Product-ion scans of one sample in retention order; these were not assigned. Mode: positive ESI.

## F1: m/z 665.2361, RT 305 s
89.059 [3]
99.061 [2]
107.087 [2]
147.036 [2]
155.089 [2]
311.198 [2]
337.106 [87]
338.110 [12]
350.863 [2]
351.121 [100]
352.126 [23]
353.126 [2]
462.263 [2]
627.396 [2]
652.363 [2]
661.888 [2]
662.501 [2]
663.410 [2]

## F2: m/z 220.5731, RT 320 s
77.038 [8]
89.059 [8]
92.060 [16]
99.079 [9]
105.033 [100]
119.047 [9]
121.055 [11]
123.073 [12]
132.973 [10]
137.062 [9]
138.993 [8]
170.974 [9]
176.112 [11]
178.992 [13]
197.010 [16]
202.131 [11]
205.126 [9]
215.024 [10]

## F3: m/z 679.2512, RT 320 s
105.031 [2]
153.092 [1]
167.107 [2]
333.203 [2]
334.206 [1]
335.227 [4]
337.048 [2]
337.106 [100]
337.162 [1]
338.111 [19]
339.093 [1]
353.314 [1]
365.137 [62]
366.141 [13]
367.143 [3]
661.370 [1]
676.435 [1]
677.426 [1]

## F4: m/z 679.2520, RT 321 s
83.087 [1]
84.081 [2]
186.139 [1]
221.147 [2]
333.090 [1]
334.206 [2]
335.175 [1]
335.221 [1]
337.106 [100]
338.111 [8]
339.108 [4]
365.137 [61]
366.141 [17]
367.148 [3]
399.709 [2]
676.389 [2]
676.447 [2]
677.375 [2]

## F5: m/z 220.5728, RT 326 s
81.070 [5]
95.050 [4]
100.992 [4]
102.970 [5]
105.034 [100]
110.956 [5]
116.996 [4]
131.083 [6]
160.990 [17]
161.096 [13]
163.078 [5]
179.005 [7]
197.013 [25]
200.996 [4]
206.993 [4]
209.064 [4]
215.022 [15]
216.027 [4]

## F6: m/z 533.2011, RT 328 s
77.039 [3]
105.033 [52]
106.037 [6]
149.059 [3]
160.991 [8]
163.076 [30]
164.077 [5]
179.002 [10]
197.013 [8]
215.022 [7]
301.110 [16]
362.128 [100]
363.131 [10]
381.104 [4]
399.112 [5]
503.138 [13]
504.142 [5]
521.150 [3]

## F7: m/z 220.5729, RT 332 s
77.040 [26]
78.033 [10]
105.032 [100]
106.039 [15]
110.951 [8]
117.003 [22]
131.048 [8]
135.080 [7]
135.974 [8]
150.990 [10]
163.080 [15]
164.078 [9]
179.001 [13]
184.001 [7]
197.014 [16]
198.021 [7]
207.003 [10]
209.065 [9]

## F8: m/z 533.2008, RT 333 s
105.033 [41]
106.036 [6]
160.990 [11]
163.076 [30]
164.079 [4]
179.002 [12]
197.013 [12]
215.023 [6]
301.110 [31]
310.113 [2]
319.049 [5]
362.128 [100]
363.133 [8]
381.098 [4]
399.114 [6]
503.141 [10]
504.140 [3]
521.150 [6]

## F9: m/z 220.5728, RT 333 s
81.071 [7]
95.050 [4]
104.857 [4]
105.034 [100]
109.100 [6]
112.993 [4]
117.003 [5]
134.081 [3]
136.970 [4]
146.071 [4]
160.990 [21]
163.077 [15]
179.003 [24]
194.022 [8]
197.014 [17]
209.067 [4]
211.978 [4]
215.024 [14]

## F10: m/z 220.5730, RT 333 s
77.040 [24]
105.033 [100]
112.993 [14]
135.083 [8]
144.061 [11]
160.991 [24]
162.979 [7]
163.078 [19]
164.986 [7]
171.000 [7]
179.002 [39]
182.896 [7]
195.946 [10]
197.011 [45]
198.019 [10]
208.013 [7]
212.985 [8]
215.021 [25]

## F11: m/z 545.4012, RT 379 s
99.063 [1]
107.082 [1]
120.085 [1]
121.101 [1]
135.112 [1]
138.063 [1]
156.094 [1]
227.123 [1]
229.048 [1]
239.172 [1]
279.231 [1]
314.199 [1]
373.295 [1]
443.338 [1]
487.357 [2]
488.365 [2]
543.307 [1]
545.402 [100]

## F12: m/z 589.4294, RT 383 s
95.088 [1]
137.026 [1]
144.997 [1]
154.961 [1]
155.006 [1]
159.113 [1]
163.075 [1]
191.180 [1]
267.018 [1]
275.206 [1]
279.169 [1]
290.215 [1]
311.182 [1]
424.332 [1]
568.364 [1]
571.378 [1]
586.496 [2]
589.429 [100]

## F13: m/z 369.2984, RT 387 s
113.057 [4]
116.972 [3]
131.086 [3]
135.115 [4]
141.990 [3]
151.001 [4]
154.990 [3]
170.992 [3]
176.149 [4]
187.025 [4]
233.227 [4]
249.108 [7]
293.185 [4]
318.053 [4]
319.232 [3]
356.203 [4]
367.148 [6]
369.299 [100]

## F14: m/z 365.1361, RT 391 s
79.056 [4]
86.098 [5]
109.064 [5]
119.072 [4]
132.996 [5]
151.102 [7]
152.997 [4]
170.997 [4]
174.992 [8]
211.142 [4]
229.923 [5]
243.091 [5]
251.045 [6]
252.197 [4]
259.045 [4]
320.257 [6]
339.164 [6]
365.138 [100]

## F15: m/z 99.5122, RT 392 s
79.016 [19]
87.004 [18]
88.006 [16]
97.010 [100]
98.007 [17]

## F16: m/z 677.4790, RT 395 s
91.045 [2]
135.115 [3]
146.095 [2]
149.058 [2]
149.128 [2]
184.073 [3]
215.015 [2]
251.036 [2]
269.149 [2]
337.109 [12]
338.102 [3]
362.272 [2]
365.136 [23]
366.135 [3]
435.287 [2]
670.053 [2]
675.410 [3]
677.483 [100]

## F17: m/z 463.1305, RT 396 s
81.069 [19]
95.086 [24]
151.024 [16]
153.091 [30]
207.033 [20]
223.063 [100]
225.041 [39]
227.025 [13]
281.050 [16]
297.079 [20]
299.058 [41]
300.061 [20]
409.354 [13]
411.321 [16]
415.361 [31]
416.356 [18]
429.341 [41]
461.327 [16]

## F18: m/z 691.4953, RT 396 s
111.117 [4]
135.077 [4]
137.093 [5]
186.020 [4]
263.247 [8]
267.077 [4]
287.144 [5]
358.235 [5]
397.216 [6]
436.169 [5]
449.297 [4]
487.387 [4]
571.256 [6]
657.439 [5]
688.485 [9]
689.369 [4]
689.436 [10]
691.495 [100]

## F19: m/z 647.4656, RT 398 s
112.992 [3]
126.024 [6]
189.118 [4]
221.125 [4]
312.179 [4]
337.063 [6]
337.105 [47]
338.115 [5]
340.169 [4]
349.242 [4]
365.142 [5]
371.198 [4]
377.186 [5]
603.243 [3]
644.424 [4]
645.406 [5]
645.460 [9]
647.471 [100]

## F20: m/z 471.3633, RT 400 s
77.038 [9]
84.082 [13]
107.087 [11]
115.966 [7]
122.067 [6]
133.092 [7]
143.068 [13]
144.995 [7]
157.066 [9]
177.113 [8]
179.086 [6]
295.118 [8]
305.173 [7]
415.123 [8]
433.374 [7]
453.335 [21]
469.312 [11]
471.367 [100]

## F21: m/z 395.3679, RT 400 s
86.095 [48]
123.113 [29]
131.085 [49]
133.103 [30]
142.118 [33]
145.103 [53]
147.119 [23]
148.119 [38]
155.112 [24]
159.117 [29]
159.150 [35]
173.131 [32]
202.175 [31]
227.170 [28]
275.273 [26]
359.301 [28]
393.173 [28]
395.372 [100]

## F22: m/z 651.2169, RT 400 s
83.087 [6]
137.058 [5]
147.116 [5]
171.099 [5]
195.089 [5]
225.132 [7]
227.058 [6]
251.150 [5]
337.106 [100]
338.109 [22]
403.289 [5]
425.351 [6]
509.353 [7]
589.441 [5]
647.463 [29]
648.472 [41]
649.423 [13]
649.471 [5]

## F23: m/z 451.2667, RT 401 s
81.069 [7]
89.062 [5]
107.087 [5]
128.064 [4]
133.084 [6]
145.106 [5]
147.119 [5]
185.008 [6]
239.149 [9]
245.229 [10]
249.192 [5]
269.225 [4]
284.216 [7]
325.283 [8]
353.323 [8]
411.080 [4]
449.320 [5]
451.269 [100]

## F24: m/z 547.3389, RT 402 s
115.965 [8]
165.070 [12]
183.080 [14]
212.920 [7]
263.046 [68]
264.048 [14]
281.063 [10]
319.108 [67]
320.109 [9]
375.172 [69]
376.176 [19]
431.236 [87]
432.237 [30]
487.301 [100]
488.303 [17]
509.277 [13]
545.347 [9]
545.402 [44]

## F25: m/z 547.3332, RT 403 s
165.069 [9]
166.073 [9]
175.135 [7]
193.087 [6]
263.047 [100]
264.048 [17]
279.101 [6]
319.109 [93]
320.113 [12]
337.123 [6]
375.172 [95]
376.172 [23]
383.063 [6]
431.232 [78]
432.239 [24]
487.293 [49]
488.304 [15]
545.402 [50]

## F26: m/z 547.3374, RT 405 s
165.068 [16]
183.080 [10]
263.046 [100]
264.050 [12]
319.109 [65]
320.111 [31]
375.172 [74]
376.176 [12]
431.187 [7]
431.235 [92]
432.240 [35]
433.244 [6]
480.990 [7]
487.295 [96]
488.297 [14]
509.276 [17]
545.334 [10]
545.403 [93]

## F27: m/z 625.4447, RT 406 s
119.086 [7]
121.099 [8]
125.989 [8]
167.941 [9]
229.925 [12]
243.942 [9]
245.937 [7]
329.960 [7]
349.959 [8]
437.353 [9]
438.338 [10]
445.369 [12]
455.986 [8]
475.990 [11]
622.029 [100]
622.416 [9]
623.029 [20]
625.440 [12]

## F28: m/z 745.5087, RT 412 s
110.973 [4]
112.042 [4]
118.088 [5]
180.067 [5]
183.120 [4]
201.957 [5]
213.164 [4]
215.127 [9]
251.080 [4]
265.078 [5]
281.183 [6]
548.618 [6]
589.071 [4]
702.226 [5]
742.474 [4]
742.575 [5]
743.471 [4]
745.505 [100]

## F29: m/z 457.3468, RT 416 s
83.084 [6]
95.085 [5]
118.082 [5]
119.085 [6]
137.057 [7]
144.063 [5]
149.133 [8]
157.099 [6]
161.138 [6]
175.077 [5]
187.094 [5]
267.177 [5]
272.246 [6]
383.342 [8]
407.333 [13]
425.339 [7]
439.329 [8]
457.352 [100]

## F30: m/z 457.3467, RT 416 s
117.068 [17]
121.104 [11]
133.094 [8]
137.132 [7]
155.087 [11]
183.116 [9]
191.177 [17]
203.089 [7]
291.201 [7]
293.194 [8]
299.253 [8]
393.315 [9]
421.346 [8]
439.310 [8]
443.341 [8]
455.320 [8]
455.352 [8]
457.348 [100]

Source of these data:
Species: Homo sapiens
Acquired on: maXis
Study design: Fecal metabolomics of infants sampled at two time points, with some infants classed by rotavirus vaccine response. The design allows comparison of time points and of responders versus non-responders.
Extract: ethanol extraction
Material: stool
Recent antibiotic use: <6 months
Data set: CMI - UVA Fecal Metabolomics 10.11.2018
Keywords: CMI, GNPS, Fecal, Metabolomics
